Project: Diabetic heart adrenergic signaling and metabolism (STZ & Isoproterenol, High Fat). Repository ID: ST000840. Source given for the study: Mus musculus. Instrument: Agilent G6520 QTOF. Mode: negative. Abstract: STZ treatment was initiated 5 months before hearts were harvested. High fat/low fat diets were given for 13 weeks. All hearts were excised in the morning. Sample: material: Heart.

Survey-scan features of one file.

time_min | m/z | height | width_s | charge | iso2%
4.60 | 345.093 | 6.2e2 | 21 | - | -
4.60 | 794.952 | 5.8e2 | 49 | - | -
4.62 | 938.004 | 1.1e3 | 79 | - | -
4.62 | 210.931 | 8.6e2 | 62 | - | -
4.62 | 407.162 | 6.4e2 | 13 | - | -
4.63 | 406.162 | 8.7e2 | 18 | - | -
4.63 | 403.195 | 7.1e2 | 24 | - | -
4.63 | 202.054 | 5.9e2 | 48 | - | -
4.65 | 274.053 | 7.7e2 | 26 | - | -
4.65 | 311.172 | 6.3e2 | 32 | - | -
4.65 | 288.909 | 6.0e2 | 21 | - | -
4.67 | 213.186 | 1.3e3 | 15 | - | -
4.67 | 249.040 | 1.1e3 | 32 | - | -
4.67 | 94.926 | 7.4e2 | 11 | - | -
4.68 | 265.148 | 9.4e2 | 71 | - | -
4.68 | 259.920 | 8.2e2 | 32 | - | -
4.68 | 299.201 | 7.9e2 | 13 | - | -
4.72 | 269.218 | 1.1e3 | 7 | - | -
4.72 | 380.979 | 6.2e2 | 7 | - | -
4.72 | 817.572 | 5.7e2 | 10 | - | -
4.73 | 136.934 | 1.1e3 | 50 | - | -
4.73 | 465.153 | 8.8e2 | 15 | - | -
4.73 | 477.238 | 6.7e2 | 23 | - | -
4.75 | 316.878 | 5.9e2 | 15 | - | -
4.77 | 299.255 | 1.0e3 | 10 | - | -
4.77 | 284.268 | 9.1e2 | 64 | - | -
4.77 | 180.990 | 5.9e2 | 13 | - | -
4.80 | 233.044 | 9.4e2 | 16 | - | -
4.82 | 422.230 | 1.1e3 | 80 | - | -
4.83 | 330.922 | 8.0e2 | 10 | - | -
4.83 | 336.900 | 7.9e2 | 71 | - | -
4.83 | 210.934 | 7.3e2 | 17 | - | -
4.83 | 603.961 | 6.4e2 | 116 | - | -
4.83 | 230.915 | 5.7e2 | 12 | - | -
4.85 | 442.133 | 1.2e3 | 10 | - | -
4.85 | 297.244 | 8.8e2 | 18 | - | -
4.85 | 180.988 | 8.5e2 | 7 | - | -
4.87 | 295.229 | 6.7e2 | 15 | - | -
4.88 | 286.912 | 8.9e2 | 102 | - | -
4.88 | 367.241 | 7.9e2 | 9 | - | -
4.88 | 465.139 | 7.5e2 | 13 | - | -
4.88 | 293.179 | 7.2e2 | 11 | - | -
4.90 | 637.210 | 7.1e2 | 143 | - | -
4.90 | 423.228 | 6.3e2 | 33 | - | -
4.92 | 647.473 | 6.6e2 | 14 | - | -
4.93 | 406.159 | 1.2e3 | 18 | - | -
4.95 | 330.919 | 8.0e2 | 17 | - | -
4.96 | 275.108 | 1.1e3 | 41 | - | -
4.96 | 198.955 | 8.6e2 | 14 | - | -
4.96 | 316.882 | 7.2e2 | 10 | - | -
4.96 | 710.952 | 5.7e2 | 8 | - | -
5.00 | 233.042 | 8.7e2 | 24 | - | -
5.00 | 430.975 | 7.2e2 | 105 | - | -
5.00 | 174.059 | 6.7e2 | 73 | - | -
5.00 | 345.096 | 6.1e2 | 8 | - | -
5.00 | 993.952 | 5.9e2 | 19 | - | -
5.05 | 210.930 | 9.3e2 | 15 | - | -
5.05 | 234.925 | 5.7e2 | 9 | - | -
5.08 | 1010.013 | 7.3e2 | 4 | - | -
5.10 | 249.038 | 8.7e2 | 40 | - | -
5.11 | 259.921 | 6.3e2 | 48 | - | -
5.15 | 380.975 | 7.9e2 | 28 | - | -
5.15 | 444.134 | 6.1e2 | 25 | - | -
5.16 | 177.041 | 7.1e2 | 20 | - | -
5.16 | 193.064 | 5.9e2 | 11 | - | -
5.20 | 1010.002 | 8.4e2 | 15 | - | -
5.20 | 280.986 | 7.2e2 | 35 | - | -
5.23 | 828.992 | 5.9e2 | 31 | - | -
5.25 | 230.985 | 6.9e2 | 37 | - | -
5.25 | 265.027 | 6.8e2 | 27 | - | -
5.25 | 209.070 | 5.9e2 | 50 | - | -
5.26 | 275.107 | 9.0e2 | 26 | - | -
5.26 | 316.881 | 6.7e2 | 46 | - | -
5.28 | 367.244 | 8.2e2 | 99 | - | -
5.28 | 332.268 | 7.5e2 | 17 | - | -
5.28 | 241.218 | 6.7e2 | 20 | - | -
5.28 | 274.053 | 6.5e2 | 31 | - | -
5.28 | 745.928 | 5.7e2 | 97 | - | -
5.30 | 291.092 | 9.2e2 | 17 | - | -
5.30 | 199.805 | 8.2e2 | 63 | - | -
5.30 | 749.594 | 7.0e2 | 63 | - | -
5.30 | 329.091 | 5.7e2 | 13 | - | -
5.33 | 233.042 | 7.5e2 | 12 | - | -
5.35 | 938.005 | 1.1e3 | 207 | - | -
5.35 | 389.308 | 8.0e2 | 57 | - | -
5.35 | 345.085 | 6.5e2 | 19 | - | -
5.35 | 176.982 | 6.1e2 | 24 | - | -
5.35 | 233.925 | 6.0e2 | 28 | - | -
5.36 | 234.995 | 7.2e2 | 9 | - | -
5.38 | 210.933 | 7.9e2 | 29 | - | -
5.38 | 174.059 | 5.6e2 | 34 | - | -
5.40 | 196.909 | 5.7e2 | 13 | - | -
5.41 | 327.027 | 5.9e2 | 30 | - | -
5.41 | 280.981 | 5.7e2 | 12 | - | -
5.43 | 330.921 | 9.5e2 | 76 | - | -
5.45 | 465.138 | 7.0e2 | 15 | - | -
5.46 | 406.159 | 1.2e3 | 62 | - | -
5.48 | 407.157 | 6.1e2 | 16 | - | -
5.51 | 380.976 | 5.9e2 | 45 | - | -
5.55 | 318.878 | 6.3e2 | 16 | - | -
